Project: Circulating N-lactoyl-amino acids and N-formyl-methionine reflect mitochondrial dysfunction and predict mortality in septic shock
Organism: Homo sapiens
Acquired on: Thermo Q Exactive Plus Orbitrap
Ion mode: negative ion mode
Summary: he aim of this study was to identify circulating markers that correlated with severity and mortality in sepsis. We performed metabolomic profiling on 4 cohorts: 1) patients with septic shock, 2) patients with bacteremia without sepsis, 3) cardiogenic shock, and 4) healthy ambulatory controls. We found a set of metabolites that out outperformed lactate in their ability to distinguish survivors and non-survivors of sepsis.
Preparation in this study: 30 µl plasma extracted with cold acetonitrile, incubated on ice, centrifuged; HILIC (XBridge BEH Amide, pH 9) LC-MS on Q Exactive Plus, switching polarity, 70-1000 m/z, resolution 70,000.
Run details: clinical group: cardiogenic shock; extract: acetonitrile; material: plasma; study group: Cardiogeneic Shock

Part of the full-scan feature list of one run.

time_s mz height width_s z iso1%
170 252.072 6.9e4 8 - -
170 152.035 6.5e4 18 - -
171 340.104 2.4e5 7 - -
171 178.041 2.4e5 17 - -
171 163.061 1.5e5 16 - -
171 172.022 1.1e5 24 - -
171 193.018 9.4e4 22 - -
171 203.027 7.7e4 16 - -
171 145.025 7.6e4 16 - -
171 100.012 5.1e4 23 - -
172 117.060 4.7e5 24 - -
172 144.111 1.0e5 20 - -
172 281.124 7.7e4 12 - -
172 216.092 6.1e4 8 - -
172 221.999 5.7e4 16 - -
173 119.060 3.9e5 25 - -
173 288.049 2.3e5 13 - -
173 217.089 2.0e5 11 - -
173 188.129 1.1e5 18 - -
173 117.070 1.0e5 6 - -
173 649.347 6.9e4 15 - -
173 117.064 6.7e4 16 - -
175 87.045 4.7e5 13 - -
175 231.135 2.0e5 17 - -
175 291.059 8.1e4 12 - -
176 357.110 4.4e5 16 1 21
176 379.091 1.6e5 16 1 25
176 277.976 1.5e5 18 - -
176 117.063 1.1e5 23 - -
176 448.281 5.9e4 12 - -
176 144.967 5.2e4 19 - -
177 126.905 5.8e5 32 - -
177 117.052 4.3e5 16 - -
177 117.099 2.3e5 5 - -
177 178.131 1.5e5 8 - -
177 229.002 1.5e5 23 - -
177 87.036 1.4e5 19 - -
177 267.109 1.3e5 11 - -
177 627.365 9.9e4 15 - -
177 265.075 5.1e4 23 - -
178 186.041 6.0e5 17 - -
178 300.040 1.4e5 43 - -
178 199.059 1.2e5 21 - -
178 155.071 1.1e5 35 - -
178 249.021 5.5e4 9 - -
178 262.033 5.5e4 13 - -
179 341.110 1.7e5 11 - -
179 148.070 7.7e4 12 - -
179 152.046 7.4e4 11 - -
179 430.965 5.0e4 9 - -
181 284.089 8.0e5 11 1 14
181 463.147 1.5e5 11 - -
181 91.040 1.1e5 10 - -
181 97.066 8.6e4 24 - -
181 281.090 6.3e4 12 - -
181 127.076 5.4e4 13 - -
182 360.109 1.3e5 17 - -
182 320.066 1.0e5 18 - -
182 460.148 9.0e4 10 - -
182 149.082 6.3e4 10 - -
182 582.244 5.0e4 18 - -
182 324.095 4.9e4 9 - -
183 85.005 1.0e6 26 - -
183 147.066 9.7e5 15 - -
183 83.025 8.6e5 24 - -
183 149.047 2.3e5 11 - -
183 216.034 2.0e5 11 - -
183 112.040 1.0e5 29 - -
183 382.091 6.5e4 9 - -
183 187.044 5.0e4 16 - -
184 179.046 4.0e5 10 1 9
184 200.033 3.2e5 18 - -
184 260.054 1.5e5 17 - -
184 356.099 1.1e5 18 - -
184 263.029 1.0e5 15 - -
184 263.054 8.1e4 7 - -
184 203.033 5.6e4 9 - -
186 159.103 1.8e5 23 - -
186 135.012 1.1e5 10 - -
186 135.056 7.6e4 30 - -
186 158.021 6.7e4 13 - -
186 344.208 5.0e4 9 - -
187 141.092 6.9e5 12 1 9
187 236.010 2.8e5 7 - -
187 137.061 2.8e5 27 - -
187 422.121 2.5e5 8 - -
187 91.030 2.4e5 40 - -
187 124.002 1.9e5 25 - -
187 122.037 1.5e5 14 - -
187 331.022 1.1e5 6 - -
187 238.007 9.5e4 5 - -
187 192.990 9.0e4 7 - -
188 407.280 3.2e5 11 1 23
188 239.009 1.6e5 6 - -
188 421.092 6.5e4 5 - -
188 106.041 5.5e4 33 - -
189 195.087 1.7e5 9 - -
189 135.067 1.5e5 8 - -
189 303.083 8.4e4 11 - -
189 142.066 8.0e4 10 - -
189 506.265 7.8e4 27 - -
189 115.015 7.0e4 17 - -
189 166.087 6.8e4 12 - -
190 213.017 4.5e5 18 - -
190 490.114 2.5e5 8 1 16
190 215.015 1.7e5 16 - -
190 306.058 1.6e5 10 - -
190 339.050 9.5e4 6 - -
190 187.134 8.9e4 13 - -
190 493.096 7.7e4 9 - -
192 112.047 2.7e5 6 - -
192 425.121 2.1e5 8 - -
192 250.949 2.1e5 8 - -
192 220.065 2.1e5 6 - -
192 317.066 1.6e5 20 - -
192 186.056 1.6e5 12 - -
192 293.997 1.3e5 14 - -
192 136.028 1.2e5 9 - -
192 252.946 1.2e5 8 - -
192 137.892 1.2e5 16 - -
192 498.000 9.3e4 7 - -
192 529.072 9.0e4 5 - -
192 151.064 9.0e4 11 - -
192 311.071 8.2e4 12 - -
192 320.163 7.6e4 6 - -
192 273.075 6.6e4 7 - -
192 469.208 6.3e4 9 - -
193 85.030 8.2e5 14 - -
193 144.045 7.2e5 8 - -
193 111.020 6.7e5 9 - -
193 112.048 4.5e5 5 - -
193 288.922 4.3e5 9 - -
193 294.994 4.0e5 15 - -
193 286.925 3.8e5 9 - -
193 173.005 3.8e5 13 - -
193 515.078 3.5e5 9 - -
193 112.090 2.2e5 12 - -
193 92.026 1.9e5 14 - -
193 147.030 1.8e5 14 - -
193 132.900 1.6e5 16 - -
193 476.182 1.6e5 14 - -
193 319.977 1.4e5 11 - -
193 290.919 1.2e5 8 - -
193 110.025 1.2e5 14 - -
193 421.917 1.2e5 9 - -
193 281.115 1.1e5 6 - -
193 333.061 9.4e4 7 - -
193 356.140 8.4e4 6 - -
193 245.026 8.1e4 12 - -
193 300.068 8.0e4 15 - -
193 83.014 6.9e4 8 - -
193 118.970 5.5e4 27 - -
193 291.112 5.4e4 10 - -
193 82.030 5.2e4 6 - -
194 484.284 9.1e5 10 1 34
194 112.012 3.7e5 12 - -
194 135.895 3.5e5 15 - -
194 179.048 3.0e5 8 - -
194 361.962 2.8e5 11 - -
194 280.037 2.2e5 7 - -
194 363.959 2.0e5 12 - -
194 149.987 1.7e5 9 - -
194 77.040 1.4e5 9 - -
194 79.957 1.3e5 10 - -
194 261.008 1.2e5 15 - -
194 202.072 9.5e4 12 - -
194 261.135 8.2e4 8 - -
194 222.034 7.8e4 13 - -
194 477.879 7.7e4 7 - -
194 400.102 7.2e4 18 - -
194 239.040 7.0e4 6 - -
194 236.057 6.4e4 12 - -
194 199.007 6.0e4 10 - -
194 176.035 5.6e4 35 - -
194 531.051 5.2e4 9 - -
195 98.025 9.0e5 24 - -
195 136.892 8.3e5 18 - -
195 162.023 3.6e5 12 - -
195 291.075 1.7e5 10 - -
195 222.077 1.2e5 13 - -
195 140.047 1.2e5 16 - -
195 136.017 1.1e5 26 - -
195 182.046 1.0e5 16 - -
195 196.976 1.0e5 13 - -
195 377.936 8.2e4 6 - -
195 191.011 8.0e4 13 - -
195 118.023 7.9e4 10 - -
195 340.213 7.7e4 10 - -
195 172.993 6.9e4 8 - -
195 122.033 6.2e4 25 - -
195 798.975 5.2e4 8 - -
196 113.049 8.8e5 10 - -
196 267.109 5.2e5 9 - -
196 302.066 3.5e5 10 1 20
196 178.131 2.9e5 8 - -
196 149.046 2.5e5 13 - -
196 178.040 2.1e5 9 - -
196 394.082 2.1e5 15 - -
196 257.044 2.1e5 14 - -
196 110.036 1.4e5 13 - -
